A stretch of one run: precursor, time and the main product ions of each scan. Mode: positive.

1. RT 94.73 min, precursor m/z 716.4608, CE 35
(239.1355, 4702); (270.1741, 3999); (398.2598, 5684); (411.3885, 3862); (431.5135, 5625); (483.2950, 6030); (508.4468, 4883); (573.3168, 9390); (574.3796, 5015); (592.8088, 5181); (629.5295, 6206); (682.5683, 4338); (698.7946, 10000); (699.6746, 5566)

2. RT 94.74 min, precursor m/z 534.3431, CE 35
(225.1348, 1793); (282.3235, 1053); (284.1827, 3533); (367.0926, 2383); (373.8864, 1674); (386.2247, 1641); (398.3575, 2024); (450.3727, 1356); (465.4872, 1134); (474.5350, 1884); (476.4221, 3020); (499.2029, 4790); (516.4844, 10000); (518.9767, 1132)

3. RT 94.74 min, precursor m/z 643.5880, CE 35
(341.2495, 2048); (372.1963, 3645); (433.1450, 1989); (477.0281, 1937); (482.4191, 2169); (485.0153, 1956); (497.3199, 1967); (545.6848, 2148); (569.2803, 2876); (574.2032, 2455); (585.1260, 3813); (602.4869, 2163); (625.3987, 10000); (626.5192, 3638)

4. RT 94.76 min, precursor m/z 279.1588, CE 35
(104.9091, 358); (106.0310, 454); (110.1073, 380); (123.0213, 692); (123.9460, 593); (149.0013, 4021); (187.1161, 422); (204.9796, 10000); (209.0419, 335); (221.1135, 948); (235.1633, 451); (249.2825, 486); (251.2231, 375); (261.2897, 1265)

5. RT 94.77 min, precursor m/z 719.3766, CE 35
(391.4620, 309); (453.3203, 393); (471.2452, 438); (491.3373, 2583); (508.2830, 477); (509.1015, 996); (523.3052, 350); (549.7094, 379); (557.5835, 297); (633.1959, 331); (661.1500, 435); (685.9662, 399); (703.3718, 10000); (704.3687, 298)

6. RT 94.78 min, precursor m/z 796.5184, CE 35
(298.7045, 1895); (365.3345, 2252); (386.2131, 1855); (404.9900, 2100); (422.4611, 1749); (468.1677, 1664); (491.0197, 1332); (581.3559, 10000); (633.7180, 2886); (689.4421, 1635); (724.9752, 2383); (743.7636, 2637); (760.8781, 3857); (778.4212, 3276)

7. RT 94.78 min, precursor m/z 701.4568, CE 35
(213.2094, 2637); (317.2794, 2264); (361.0179, 2603); (369.3641, 3826); (451.0240, 5244); (467.2876, 3577); (502.4116, 6343); (503.4202, 10000); (504.5095, 7861); (585.2986, 2175); (625.5581, 2069); (647.9471, 3706); (648.6230, 4370); (655.1822, 4226)

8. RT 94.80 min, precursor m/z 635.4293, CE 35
(231.1182, 1141); (261.2314, 1331); (385.3327, 969); (423.2675, 956); (436.3317, 883); (501.1315, 1071); (546.9849, 1036); (561.3790, 1821); (575.4395, 3696); (599.3904, 2979); (602.4047, 1361); (603.2230, 1696); (617.3729, 10000); (618.4042, 2039)

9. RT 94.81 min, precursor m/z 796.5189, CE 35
(323.2587, 2056); (401.2076, 1614); (517.1223, 1484); (553.7224, 1490); (565.6401, 1620); (581.4998, 8291); (598.9133, 10000); (599.6498, 2351); (634.5004, 1907); (738.6923, 1492); (742.8555, 2053); (751.2657, 1484); (760.6320, 2418); (761.3661, 4927)

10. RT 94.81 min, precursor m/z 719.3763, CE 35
(205.1107, 489); (359.3145, 419); (471.1692, 942); (491.2395, 3733); (507.3053, 407); (508.5009, 834); (509.3446, 616); (521.1487, 498); (547.5136, 416); (587.3324, 646); (605.4232, 449); (661.4659, 667); (702.9500, 806); (703.5974, 10000)

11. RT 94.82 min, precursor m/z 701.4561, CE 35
(323.1976, 4355); (325.3340, 4316); (403.1263, 4290); (455.1279, 4065); (457.7121, 4131); (502.4255, 5703); (503.7209, 4158); (504.6990, 6436); (613.5863, 8066); (641.6030, 3750); (647.9576, 10000); (648.6991, 7339); (666.4160, 7158); (683.3089, 7109)

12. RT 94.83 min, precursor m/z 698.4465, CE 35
(263.0539, 556); (413.3723, 486); (430.4583, 671); (501.3470, 2710); (502.3726, 10000); (520.3899, 509); (625.3749, 800); (628.3550, 880); (639.1075, 581); (646.4220, 7119); (654.8570, 801); (663.9303, 1359); (664.5524, 767); (681.0245, 759)

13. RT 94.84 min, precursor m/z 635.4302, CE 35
(309.2587, 922); (361.3176, 986); (375.4127, 1287); (421.2927, 939); (447.3936, 1801); (461.1511, 894); (503.5652, 1117); (575.6856, 971); (577.2333, 1289); (591.3286, 1179); (599.6309, 2277); (603.3299, 1183); (617.4200, 10000); (618.3216, 3604)

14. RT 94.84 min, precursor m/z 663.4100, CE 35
(267.2975, 2148); (271.1978, 1716); (443.3266, 1809); (502.3535, 1536); (521.4236, 2037); (533.5586, 2908); (553.1890, 1517); (591.1714, 3105); (605.4561, 2214); (609.2921, 1896); (611.3683, 2327); (628.9292, 2415); (647.0088, 10000); (647.6363, 6533)

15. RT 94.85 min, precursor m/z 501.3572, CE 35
(158.9593, 592); (195.2105, 1722); (196.1716, 1566); (336.1943, 863); (392.1550, 3203); (404.4208, 767); (409.4425, 2100); (410.4440, 6025); (427.4930, 613); (428.3069, 1802); (446.3194, 1027); (448.2753, 889); (466.4496, 1027); (484.5132, 10000)

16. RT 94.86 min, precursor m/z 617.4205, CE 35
(283.2453, 1104); (291.2490, 2074); (301.1470, 1115); (318.1218, 1346); (352.2102, 1108); (365.2862, 2406); (374.8585, 1541); (459.1982, 1301); (508.2897, 1873); (572.0200, 1411); (582.1650, 3369); (583.3995, 1980); (599.1866, 1240); (600.5146, 10000)

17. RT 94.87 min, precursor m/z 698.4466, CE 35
(307.1404, 453); (370.4199, 421); (484.3870, 962); (501.4221, 3523); (502.4757, 10000); (509.3299, 751); (513.0653, 586); (610.3726, 715); (639.3531, 498); (645.8530, 3113); (646.5224, 7783); (662.9719, 572); (664.1581, 2539); (681.3759, 2159)

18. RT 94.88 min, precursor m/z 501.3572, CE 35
(158.9848, 837); (195.1514, 2563); (196.1344, 1272); (233.0571, 761); (269.2268, 695); (382.3991, 678); (391.7936, 997); (403.1997, 673); (410.4124, 10000); (428.3965, 1215); (446.4905, 881); (448.3489, 970); (466.3611, 1447); (484.4574, 7358)

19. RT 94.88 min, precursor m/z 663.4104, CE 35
(278.1353, 1077); (311.3196, 923); (414.3169, 1149); (419.2347, 953); (503.4343, 2323); (505.5107, 1245); (519.2394, 1467); (521.5137, 1223); (535.3283, 1140); (573.4016, 1412); (603.3416, 1221); (621.4929, 1095); (629.2731, 3313); (647.3196, 10000)

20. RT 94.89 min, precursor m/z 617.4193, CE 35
(270.8925, 603); (327.1935, 1240); (364.3358, 889); (377.3495, 605); (429.2726, 809); (431.3370, 1188); (457.3528, 550); (525.4359, 855); (541.4012, 525); (557.2204, 518); (559.3780, 1447); (575.3867, 1404); (581.1948, 1335); (599.3323, 10000)

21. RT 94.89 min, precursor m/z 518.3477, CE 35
(235.2855, 4336); (248.9980, 4255); (250.9014, 4099); (271.0150, 6538); (327.3481, 4065); (375.1699, 4065); (386.4023, 5786); (408.1244, 3896); (433.2280, 3481); (441.5356, 3669); (458.4858, 4902); (460.4845, 4255); (469.3132, 3582); (500.2177, 10000)

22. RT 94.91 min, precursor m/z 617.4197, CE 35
(221.0214, 944); (355.2806, 1049); (369.3749, 1141); (391.0172, 1035); (395.3318, 908); (431.3192, 1425); (435.2042, 803); (449.4498, 970); (511.2898, 999); (523.4634, 925); (559.7172, 1216); (573.2559, 969); (581.4726, 1105); (599.4865, 10000)

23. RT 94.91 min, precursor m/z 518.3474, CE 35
(164.8022, 2629); (268.3334, 10000); (271.1312, 5166); (328.2661, 2305); (375.3229, 2827); (392.3183, 2111); (420.3223, 1572); (445.4412, 1750); (454.2993, 2866); (460.8459, 2260); (461.5477, 2988); (470.2859, 1948); (473.9127, 2052); (500.1591, 7002)

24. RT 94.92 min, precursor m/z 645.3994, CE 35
(269.2109, 1366); (325.1724, 1155); (341.0899, 1315); (343.3886, 1694); (360.3718, 1166); (415.3134, 1356); (417.0652, 1633); (419.4615, 1301); (435.3404, 1991); (569.2533, 1259); (587.4073, 1200); (591.4057, 2666); (611.4323, 4949); (629.5413, 10000)

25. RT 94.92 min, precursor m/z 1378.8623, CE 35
(866.2782, 10000); (1216.4351, 3945)

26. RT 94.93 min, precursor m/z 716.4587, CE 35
(226.0292, 2510); (238.9261, 3687); (311.3410, 3408); (457.3649, 2961); (583.6144, 4194); (615.8312, 2644); (632.8876, 3726); (645.4417, 4465); (655.7166, 3152); (678.9948, 3311); (681.2654, 2969); (693.1561, 2791); (699.2872, 10000); (699.9051, 5449)

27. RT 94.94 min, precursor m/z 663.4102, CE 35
(267.1789, 1367); (269.2541, 825); (307.3272, 925); (309.3063, 859); (359.2628, 760); (411.2363, 708); (413.3184, 737); (415.2665, 923); (501.4639, 5454); (519.3663, 1427); (551.2362, 718); (609.3923, 1569); (627.3359, 3291); (645.3337, 10000)

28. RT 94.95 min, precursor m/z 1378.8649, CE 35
(984.3650, 10000)

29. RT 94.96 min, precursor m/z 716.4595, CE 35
(254.1910, 1277); (307.0043, 1818); (320.7768, 1562); (407.2604, 1465); (535.2252, 1405); (575.7064, 1453); (583.4863, 4050); (596.3489, 2012); (601.0381, 1305); (653.3251, 1741); (657.5372, 10000); (671.5120, 1420); (683.4831, 1649); (699.3071, 5244)

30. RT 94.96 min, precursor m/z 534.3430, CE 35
(195.1663, 2318); (227.2484, 2766); (239.1079, 3176); (311.1427, 2328); (360.6830, 4119); (402.0732, 3093); (472.2062, 2493); (476.4659, 9287); (478.8137, 5972); (490.2413, 3181); (499.1774, 4663); (516.3408, 10000); (517.2420, 4033); (519.6085, 2322)

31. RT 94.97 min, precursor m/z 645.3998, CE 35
(208.0614, 1176); (269.0197, 1630); (270.2112, 1659); (341.1955, 1772); (343.2170, 1548); (361.3050, 1643); (435.3022, 1671); (587.0412, 1327); (589.1352, 1316); (591.4495, 1389); (593.3678, 1235); (611.4160, 9136); (628.6263, 1639); (629.4962, 10000)

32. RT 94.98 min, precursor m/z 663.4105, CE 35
(267.1967, 1305); (307.3034, 732); (309.2585, 850); (341.1666, 831); (433.3292, 804); (501.4681, 5601); (519.2615, 2002); (529.4799, 814); (585.4672, 580); (603.4996, 600); (607.3967, 568); (609.3558, 1267); (627.3989, 3140); (645.2747, 10000)

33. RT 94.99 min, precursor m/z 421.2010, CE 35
(176.9918, 1438); (186.9612, 2142); (201.0023, 1084); (217.0597, 1552); (232.9538, 1599); (235.1644, 1058); (245.0440, 3901); (247.1296, 1671); (261.1220, 1270); (299.0638, 2235); (319.1874, 2208); (337.0911, 7510); (363.2055, 2147); (403.2628, 10000)

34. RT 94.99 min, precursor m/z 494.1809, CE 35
(242.2711, 3071); (270.2478, 2622); (297.7359, 4377); (327.1800, 1688); (336.1205, 1875); (349.0720, 2976); (402.0822, 3364); (432.1121, 2316); (433.3712, 1779); (434.5326, 4297); (435.4851, 2715); (462.1161, 2795); (475.1789, 5552); (476.3822, 10000)

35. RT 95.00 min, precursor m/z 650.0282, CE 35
(291.2044, 1400); (363.3893, 1661); (389.2469, 1464); (445.1994, 1247); (505.3939, 1571); (535.5048, 2659); (561.7088, 1613); (589.4622, 3474); (593.1359, 2028); (603.4083, 1240); (613.2970, 1907); (617.5041, 1405); (631.3858, 10000); (632.2979, 3384)

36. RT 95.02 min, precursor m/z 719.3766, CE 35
(401.4028, 644); (438.4637, 670); (440.4711, 676); (469.2578, 4275); (487.2380, 731); (490.2856, 507); (507.3198, 10000); (533.4505, 769); (639.8326, 506); (658.7227, 494); (664.2451, 633); (683.6703, 573); (700.5136, 1307); (701.3463, 1111)

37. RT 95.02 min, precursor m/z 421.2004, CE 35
(177.0967, 1804); (187.1357, 2106); (217.2063, 1472); (233.2023, 1223); (244.9982, 3804); (247.1951, 1458); (261.1449, 1257); (299.1610, 1438); (319.1369, 1505); (329.2028, 1373); (337.2281, 7441); (363.1635, 2084); (402.6839, 1997); (403.3560, 10000)

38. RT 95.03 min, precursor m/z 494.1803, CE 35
(192.0683, 2761); (241.2869, 3391); (279.1361, 3596); (296.9014, 5386); (399.4121, 3457); (405.4556, 2004); (432.2577, 2073); (434.5227, 5713); (448.5144, 4836); (452.2484, 4321); (458.3401, 3611); (459.7649, 2595); (475.3407, 10000); (476.5123, 7847)

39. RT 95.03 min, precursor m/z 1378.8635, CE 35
(955.2574, 3838); (1121.1278, 2688); (1265.6268, 10000)

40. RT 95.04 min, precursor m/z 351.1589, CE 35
(177.0570, 2527); (187.1504, 555); (190.9685, 4187); (193.0858, 876); (217.1413, 4727); (229.0278, 3408); (243.1071, 5435); (257.1762, 826); (271.2324, 1050); (293.1985, 807); (295.2492, 10000); (305.1830, 864); (309.2171, 536); (333.1877, 3555)

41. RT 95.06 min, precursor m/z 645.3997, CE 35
(269.2124, 1925); (323.1882, 1796); (339.2417, 1246); (341.1952, 2749); (359.2411, 2004); (395.2980, 2274); (397.3513, 941); (415.2606, 2654); (433.2154, 4060); (501.4167, 1146); (571.2796, 1079); (591.3704, 1120); (609.4340, 5464); (627.3600, 10000)

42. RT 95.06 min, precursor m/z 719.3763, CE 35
(405.2206, 307); (469.2056, 3699); (507.2726, 10000); (510.7596, 425); (539.3976, 538); (617.2202, 355); (634.4394, 537); (636.0424, 305); (659.4708, 1550); (660.7997, 613); (683.4185, 336); (685.0494, 376); (701.5329, 1322); (710.2893, 354)

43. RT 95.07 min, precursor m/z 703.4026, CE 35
(453.2254, 2676); (491.2636, 10000)

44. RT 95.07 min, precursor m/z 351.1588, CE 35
(177.0276, 912); (187.1564, 1011); (191.1143, 1249); (193.0858, 482); (217.1624, 3057); (229.1154, 2756); (243.1580, 5562); (257.1030, 759); (271.0987, 493); (293.0500, 1318); (295.1778, 10000); (309.3085, 448); (323.1295, 449); (333.2561, 2377)

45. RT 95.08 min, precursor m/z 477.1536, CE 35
(162.9583, 5342); (173.1485, 1075); (191.1306, 1328); (217.0752, 1083); (244.9969, 974); (287.0810, 3289); (299.2629, 2026); (315.0112, 1453); (391.1407, 1283); (392.2509, 1399); (393.0535, 1869); (419.2741, 1025); (449.1824, 10000); (459.4057, 1015)

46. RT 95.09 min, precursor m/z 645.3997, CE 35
(269.2945, 2325); (307.2928, 941); (323.2917, 1631); (339.1747, 1387); (341.2487, 3188); (359.2812, 1908); (377.1681, 1013); (395.2645, 2065); (415.3395, 2710); (433.3593, 3992); (501.3406, 1058); (591.5463, 1209); (609.3685, 5386); (627.4252, 10000)

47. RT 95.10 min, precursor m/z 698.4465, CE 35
(211.2412, 611); (352.9534, 723); (360.3194, 568); (469.2906, 1187); (487.1699, 564); (501.4234, 1689); (502.4468, 5308); (503.5242, 10000); (629.1927, 587); (646.7773, 1639); (647.4790, 9404); (665.3105, 2793); (668.1226, 1113); (682.4218, 2319)

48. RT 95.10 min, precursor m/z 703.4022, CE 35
(453.2484, 2581); (491.2572, 10000)

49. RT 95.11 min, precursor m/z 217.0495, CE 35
(172.9534, 1370); (189.0406, 421); (198.9509, 222); (201.9150, 10000)

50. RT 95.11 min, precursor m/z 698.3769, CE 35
(307.3054, 427); (409.3934, 218); (483.3490, 688); (501.4634, 10000); (609.3077, 214); (627.5145, 310); (644.7866, 403); (645.4611, 3813); (662.7158, 357); (663.4319, 858)

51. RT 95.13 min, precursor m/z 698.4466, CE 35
(307.2690, 331); (409.3992, 252); (483.4242, 731); (501.3417, 10000); (519.3308, 217); (609.3768, 204); (627.3682, 367); (645.3415, 4316); (662.6301, 209); (663.3865, 973)

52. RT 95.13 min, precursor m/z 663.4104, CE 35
(267.2444, 1185); (307.3051, 1050); (411.3119, 693); (467.2078, 809); (501.5649, 2184); (502.5270, 3032); (519.2975, 1060); (520.3997, 1086); (586.3067, 667); (608.3928, 734); (610.5189, 1301); (628.5734, 2472); (645.4124, 1113); (646.3967, 10000)

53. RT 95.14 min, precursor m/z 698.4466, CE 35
(431.4993, 778); (467.6533, 385); (477.5399, 625); (485.4175, 1746); (487.2826, 569); (501.5403, 2822); (502.3324, 4612); (503.4512, 9854); (605.5360, 757); (629.3489, 746); (647.4597, 10000); (664.6980, 1305); (665.4937, 1113); (682.5626, 859)

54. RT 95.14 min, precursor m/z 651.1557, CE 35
(271.0345, 10000); (403.1235, 250); (433.0608, 649); (475.1901, 369); (501.1072, 243); (519.0949, 5854); (565.0142, 600)

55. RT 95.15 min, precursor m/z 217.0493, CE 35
(173.0816, 1370); (188.9304, 362); (199.0018, 256); (201.9576, 10000)

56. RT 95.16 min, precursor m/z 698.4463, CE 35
(307.3345, 333); (409.4659, 264); (483.4607, 619); (501.3490, 10000); (609.3878, 225); (627.3100, 366); (645.2980, 4297); (663.2350, 1053)

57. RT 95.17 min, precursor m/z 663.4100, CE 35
(267.1534, 1512); (269.2673, 873); (307.2308, 964); (309.3616, 848); (337.2101, 834); (412.1876, 1316); (414.5018, 894); (501.4717, 3491); (502.4682, 5166); (520.2988, 887); (530.4005, 955); (610.5545, 1930); (628.4658, 4189); (646.2625, 10000)

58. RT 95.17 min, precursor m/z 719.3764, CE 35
(206.9680, 333); (389.2861, 316); (469.1440, 3408); (470.4551, 532); (507.1844, 10000); (508.2807, 2852); (529.1492, 323); (544.3932, 341); (617.1138, 584); (632.2239, 331); (653.0942, 346); (657.4716, 428); (658.9459, 541); (701.6627, 1013)

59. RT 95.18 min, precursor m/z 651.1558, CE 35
(271.1185, 10000); (433.0708, 473); (475.0843, 410); (519.2000, 5967); (565.0526, 747); (633.3233, 254)

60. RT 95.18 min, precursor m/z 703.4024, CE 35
(307.2335, 430); (317.3832, 265); (453.2386, 1844); (454.2686, 2886); (455.3768, 1556); (491.2753, 3752); (492.2946, 10000); (493.3930, 6313); (501.2606, 545); (502.3126, 436); (603.3829, 362); (669.6343, 224); (686.3867, 1798); (687.4587, 2644)

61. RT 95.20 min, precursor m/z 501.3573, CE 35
(149.0513, 1300); (158.9748, 2157); (173.1413, 897); (177.0830, 1066); (195.0891, 3645); (215.1567, 1218); (269.2031, 1067); (391.4560, 4023); (403.3990, 848); (409.3999, 10000); (427.4777, 3032); (445.4571, 2056); (465.3041, 840); (483.3820, 9258)

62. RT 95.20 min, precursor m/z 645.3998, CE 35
(269.2744, 2333); (323.2462, 1733); (341.2179, 2712); (342.2347, 2344); (359.2959, 2170); (395.3361, 1630); (415.2582, 1718); (416.2307, 2186); (433.2902, 2966); (434.3674, 3459); (609.3739, 1722); (610.4064, 6089); (627.5098, 3320); (628.3983, 10000)

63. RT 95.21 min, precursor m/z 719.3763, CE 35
(251.0893, 414); (469.2040, 2052); (470.0941, 623); (507.2045, 10000); (508.2698, 1998); (545.3538, 265); (557.4816, 706); (568.5964, 253); (573.4152, 256); (576.4341, 267); (646.6996, 247); (689.6569, 242); (701.4031, 928); (702.6516, 246)

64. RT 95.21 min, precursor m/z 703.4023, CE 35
(453.2739, 2739); (454.3854, 606); (491.3335, 10000); (492.2817, 2422); (686.5165, 449)

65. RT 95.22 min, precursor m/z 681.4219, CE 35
(301.1581, 10000); (321.3602, 647); (365.3345, 728); (381.2668, 654); (395.2277, 837); (463.0818, 693); (519.4973, 786); (533.2365, 684); (549.1016, 3782); (607.4020, 1113); (621.4230, 1362); (646.5201, 639); (663.0256, 1488); (663.7303, 621)

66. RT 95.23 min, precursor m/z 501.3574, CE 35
(149.0732, 1805); (159.0721, 1938); (177.1042, 1022); (195.1673, 3625); (215.2083, 1620); (251.1852, 964); (269.2492, 1113); (289.0977, 1011); (391.4310, 4028); (409.3984, 10000); (427.4130, 2349); (445.4796, 1635); (465.4966, 1202); (483.4457, 8384)

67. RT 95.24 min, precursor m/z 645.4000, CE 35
(269.1455, 2164); (341.2032, 2705); (342.3089, 1710); (359.3149, 1896); (395.3662, 1743); (416.3079, 2053); (433.2237, 3079); (434.2521, 3677); (502.3765, 1703); (572.3186, 1515); (609.5462, 1763); (610.3629, 4771); (627.2762, 2358); (628.3041, 10000)

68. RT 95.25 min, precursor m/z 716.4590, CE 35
(275.3054, 4026); (415.2142, 4453); (507.4914, 4487); (542.9147, 2893); (564.6592, 3750); (586.1707, 2961); (628.6544, 3313); (642.1978, 3818); (654.5479, 5908); (657.7163, 4199); (680.6739, 3596); (682.4283, 3979); (688.6072, 2886); (699.2178, 10000)

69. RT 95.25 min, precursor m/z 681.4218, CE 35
(286.2675, 1050); (301.0388, 10000); (401.2284, 646); (433.4329, 870); (462.8568, 637); (465.0636, 615); (491.3601, 804); (519.5898, 664); (549.2833, 4951); (569.4292, 886); (585.1226, 860); (595.1500, 622); (621.5505, 753); (663.1082, 2004)

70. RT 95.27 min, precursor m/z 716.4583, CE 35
(269.2749, 5249); (372.3298, 3992); (485.1204, 3472); (542.6323, 4348); (573.7687, 4299); (576.6309, 3315); (582.0806, 4775); (601.3362, 4268); (653.8151, 5220); (663.4147, 5610); (670.3095, 4487); (679.1893, 5508); (698.2712, 3535); (699.1832, 10000)

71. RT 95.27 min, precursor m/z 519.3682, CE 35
(271.1364, 1439); (297.3481, 567); (403.3688, 375); (409.4364, 323); (431.3009, 301); (433.1570, 751); (443.3679, 626); (445.4319, 2032); (459.2304, 377); (461.3948, 529); (473.2662, 496); (475.4732, 466); (483.2978, 487); (501.2845, 10000)

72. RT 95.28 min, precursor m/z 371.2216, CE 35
(187.1501, 1342); (199.2121, 1161); (249.0005, 896); (254.3178, 4358); (255.1323, 894); (271.1276, 1117); (272.9652, 1304); (294.2456, 2251); (311.2729, 1736); (325.3834, 1257); (327.3652, 1648); (352.1855, 4373); (353.0717, 10000); (355.0480, 6875)

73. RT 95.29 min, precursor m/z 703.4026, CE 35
(269.1102, 287); (307.2962, 256); (453.2416, 1262); (454.2829, 2505); (455.3940, 1595); (491.3231, 3848); (492.3783, 10000); (493.3402, 4314); (501.3696, 553); (502.5218, 450); (603.6295, 268); (604.5704, 252); (686.4958, 1438); (687.4724, 2133)

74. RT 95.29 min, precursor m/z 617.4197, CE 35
(246.2265, 1184); (278.3041, 1572); (292.1704, 1151); (297.0079, 2292); (366.3948, 1028); (451.3036, 959); (490.2621, 900); (499.4341, 1104); (505.0342, 2073); (524.3364, 957); (560.3560, 2449); (564.5393, 950); (582.6694, 5801); (600.4085, 10000)

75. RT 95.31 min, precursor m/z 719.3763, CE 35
(352.4089, 326); (469.3732, 507); (470.1919, 490); (471.4146, 557); (491.2248, 3057); (507.2549, 805); (508.1938, 1675); (509.4455, 901); (537.2820, 280); (539.2508, 350); (603.4427, 378); (647.3990, 367); (702.2175, 297); (703.3845, 10000)

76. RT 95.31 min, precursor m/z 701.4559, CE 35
(260.8655, 2756); (383.0743, 3142); (397.3109, 2947); (399.1550, 4167); (409.0490, 3391); (429.0657, 4121); (469.1584, 5449); (485.3794, 3503); (504.5182, 10000); (525.4184, 5518); (543.4847, 3274); (643.6520, 4458); (648.3142, 9590); (683.6938, 5659)

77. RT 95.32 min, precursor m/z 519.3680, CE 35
(269.0907, 500); (271.1201, 1292); (301.3528, 470); (377.2462, 252); (385.1499, 207); (409.2556, 371); (427.3723, 251); (431.2526, 329); (433.2092, 293); (445.3586, 1119); (459.2253, 297); (483.4584, 898); (501.4083, 10000)

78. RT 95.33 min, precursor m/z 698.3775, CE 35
(269.1613, 240); (307.2663, 371); (409.4474, 224); (483.4325, 645); (501.3430, 10000); (609.4857, 201); (627.3198, 334); (645.2910, 4380); (663.2681, 1315)

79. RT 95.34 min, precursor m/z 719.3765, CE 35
(433.3306, 355); (453.3877, 435); (470.3962, 385); (471.4489, 569); (491.3615, 3044); (507.2764, 1497); (508.1645, 1272); (509.2446, 1423); (572.7850, 331); (589.3328, 825); (633.0853, 296); (661.3178, 566); (675.2172, 745); (703.5021, 10000)

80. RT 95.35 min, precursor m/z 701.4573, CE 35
(265.1729, 3613); (307.3334, 2296); (310.9469, 2089); (339.2417, 1962); (487.4543, 5503); (489.4067, 5435); (503.5839, 3083); (504.3636, 3711); (614.5351, 4744); (641.4977, 2771); (643.5098, 2498); (648.3342, 3337); (666.2856, 2686); (683.7089, 10000)

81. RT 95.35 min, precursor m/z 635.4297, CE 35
(361.3019, 728); (365.2811, 938); (375.4368, 1036); (421.3259, 906); (428.9747, 972); (459.1797, 1082); (463.3486, 1115); (469.1152, 721); (503.4331, 835); (575.1815, 1519); (576.4590, 948); (600.2303, 990); (617.7608, 10000); (618.4758, 9927)

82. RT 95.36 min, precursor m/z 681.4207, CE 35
(259.1469, 1818); (301.1103, 4253); (302.2354, 2429); (336.2520, 2212); (430.2882, 1704); (439.3014, 4080); (487.1497, 2173); (506.2869, 2927); (550.0018, 10000); (608.3634, 3242); (618.5550, 2852); (622.5427, 4338); (663.9557, 1740); (664.5859, 1825)

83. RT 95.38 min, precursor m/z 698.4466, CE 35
(483.3441, 734); (501.3951, 10000); (502.4441, 5615); (511.3983, 383); (609.5632, 560); (627.3438, 640); (639.1830, 312); (641.4363, 334); (645.3287, 9434); (646.4388, 3005); (663.1996, 3962); (664.2595, 862); (680.4029, 746); (681.6514, 326)

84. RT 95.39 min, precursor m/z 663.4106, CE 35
(326.9323, 1090); (358.1617, 1274); (452.4998, 1158); (491.2198, 1226); (502.3057, 1855); (503.5802, 2419); (520.5260, 1125); (553.4297, 1154); (605.4384, 1385); (609.4436, 1083); (611.4847, 1993); (629.5538, 4485); (646.4744, 1412); (647.4312, 10000)

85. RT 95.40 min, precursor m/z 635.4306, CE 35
(227.1691, 1132); (280.0488, 802); (415.5070, 737); (447.2438, 810); (463.2662, 757); (493.5959, 1065); (503.3345, 786); (517.4796, 845); (573.6127, 2091); (577.5707, 928); (589.2936, 1602); (591.5912, 875); (617.4644, 4795); (618.3770, 10000)

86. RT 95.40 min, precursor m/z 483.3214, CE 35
(341.3552, 6724); (351.2251, 541); (353.1830, 1133); (365.2216, 727); (366.9648, 870); (391.4033, 1175); (409.3227, 2654); (423.3069, 736); (425.3522, 1578); (437.3691, 706); (439.3470, 1045); (447.4326, 947); (465.2422, 10000); (466.1097, 560)

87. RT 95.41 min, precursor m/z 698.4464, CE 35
(483.6662, 515); (484.6954, 690); (499.3738, 734); (501.4257, 8926); (502.4396, 6538); (627.5778, 968); (639.3865, 426); (645.3714, 10000); (646.3019, 4177); (663.1274, 2896); (664.2236, 2139); (667.1901, 391); (680.4179, 1053); (681.3824, 1157)

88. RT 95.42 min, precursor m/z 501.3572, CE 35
(149.1295, 1443); (159.1917, 2085); (195.1015, 1637); (196.1205, 1334); (216.2055, 1230); (390.3899, 1100); (392.4271, 3174); (409.4288, 2722); (410.4533, 10000); (428.4106, 3435); (446.4050, 1959); (466.2559, 1335); (483.4842, 1451); (484.4039, 7061)

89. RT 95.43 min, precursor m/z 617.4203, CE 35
(220.8431, 1344); (223.2682, 612); (259.3087, 637); (261.2365, 589); (299.1863, 723); (355.2530, 896); (431.2956, 3018); (499.4369, 602); (525.4050, 776); (557.1859, 1181); (559.5781, 1636); (563.3868, 623); (581.4688, 1832); (599.4807, 10000)

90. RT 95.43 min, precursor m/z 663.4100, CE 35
(267.9905, 1326); (275.1885, 751); (360.3439, 2036); (407.2548, 875); (417.0989, 844); (447.4048, 1164); (503.4894, 1951); (507.4634, 828); (535.1407, 914); (588.9449, 826); (605.4371, 1160); (629.2714, 972); (647.4592, 10000); (649.0686, 1285)

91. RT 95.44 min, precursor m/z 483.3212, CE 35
(158.9344, 405); (247.1105, 636); (295.3453, 433); (297.2120, 522); (299.0736, 478); (325.2444, 702); (341.3777, 5913); (369.3377, 565); (391.3820, 999); (421.0000, 1423); (422.4821, 554); (423.4259, 583); (465.1706, 10000); (465.9250, 583)

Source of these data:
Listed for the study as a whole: Petroselinum crispum, blank sample
Instrument: LTQ-FT (Thermo Fisher Scientific)
This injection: organism: Petroselinum crispum; tissue: shoot; cultivar: Paramount; treatment: greenhouse grown, 15N labeled
Study: LC-MS analysis of parsley
Repository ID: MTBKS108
